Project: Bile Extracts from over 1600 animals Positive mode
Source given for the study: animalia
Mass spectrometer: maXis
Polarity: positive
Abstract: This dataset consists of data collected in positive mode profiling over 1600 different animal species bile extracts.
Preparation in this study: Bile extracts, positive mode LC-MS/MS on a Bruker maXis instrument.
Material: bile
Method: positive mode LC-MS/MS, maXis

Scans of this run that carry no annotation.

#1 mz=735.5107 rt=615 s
# M/Z, Rel. Int.
667.5255, 10000
668.5267, 4397
602.5423, 2130
226.9503, 1982
669.5294, 981
200.9501, 922
270.9727, 844
669.4877, 809
184.0703, 780
668.3683, 687

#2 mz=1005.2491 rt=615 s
# M/Z, Rel. Int.
226.9495, 10000
158.9619, 4246
1003.2382, 3662
1003.1745, 1329
1003.6993, 1058
294.9298, 1022
216.9049, 974
1002.7018, 938
1003.3150, 890
218.9190, 692

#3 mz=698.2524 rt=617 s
# M/Z, Rel. Int.
494.2874, 10000
226.9453, 2786
495.2872, 2576
631.2632, 809
630.2568, 772
496.2875, 747
226.9181, 692
294.9278, 642
630.5136, 642
495.2265, 636

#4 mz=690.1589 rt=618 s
# M/Z, Rel. Int.
690.1602, 10000
361.0243, 2230
239.0953, 1689
362.0235, 1618
359.0291, 1253
431.0814, 1141
357.0634, 1051
360.0210, 1023
167.0574, 992
226.0413, 949

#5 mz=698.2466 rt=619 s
# M/Z, Rel. Int.
494.2827, 10000
495.2873, 2649
226.9489, 2639
630.2523, 1107
200.9529, 645
629.5231, 614
695.1542, 605
628.5402, 583
494.1825, 536
630.1846, 518

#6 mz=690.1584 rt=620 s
# M/Z, Rel. Int.
690.1612, 10000
362.0257, 2077
361.0260, 1809
360.0299, 1548
167.0538, 1475
359.0276, 1256
239.0948, 1103
494.2902, 1067
226.9515, 1057
216.9211, 960

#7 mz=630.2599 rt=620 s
# M/Z, Rel. Int.
494.2870, 10000
495.2896, 2213
226.9537, 1002
628.5587, 793
158.9643, 615
494.1694, 608
250.2512, 524
158.9456, 398
496.2843, 395
264.2584, 359

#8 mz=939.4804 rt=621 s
# M/Z, Rel. Int.
226.9521, 10000
158.9661, 3098
294.9349, 1013
362.9263, 867
494.2668, 815
667.5338, 802
200.9529, 674
336.9267, 669
806.6624, 613
495.2858, 571

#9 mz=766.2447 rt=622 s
# M/Z, Rel. Int.
494.2831, 10000
226.9514, 5898
495.2896, 3462
630.2646, 1763
562.2684, 1263
764.5965, 891
294.9385, 865
362.9271, 853
763.5843, 783
158.9613, 777

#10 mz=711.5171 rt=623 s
# M/Z, Rel. Int.
643.5259, 10000
644.5250, 4595
494.2847, 1316
644.4461, 966
325.2054, 910
226.9497, 742
216.9191, 555
645.4956, 542
244.9752, 536
107.9681, 524

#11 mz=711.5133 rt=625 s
# M/Z, Rel. Int.
643.5323, 10000
644.5275, 5029
645.5278, 1564
494.2969, 916
243.9391, 658
226.9371, 501
325.2091, 486
336.9375, 471
510.2945, 435
644.3451, 405

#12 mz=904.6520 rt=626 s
# M/Z, Rel. Int.
836.6575, 10000
837.6618, 5659
226.9516, 3770
838.6627, 2942
495.2944, 1378
216.9230, 1365
494.2795, 1239
630.2635, 1172
362.9231, 1162
494.2450, 1046
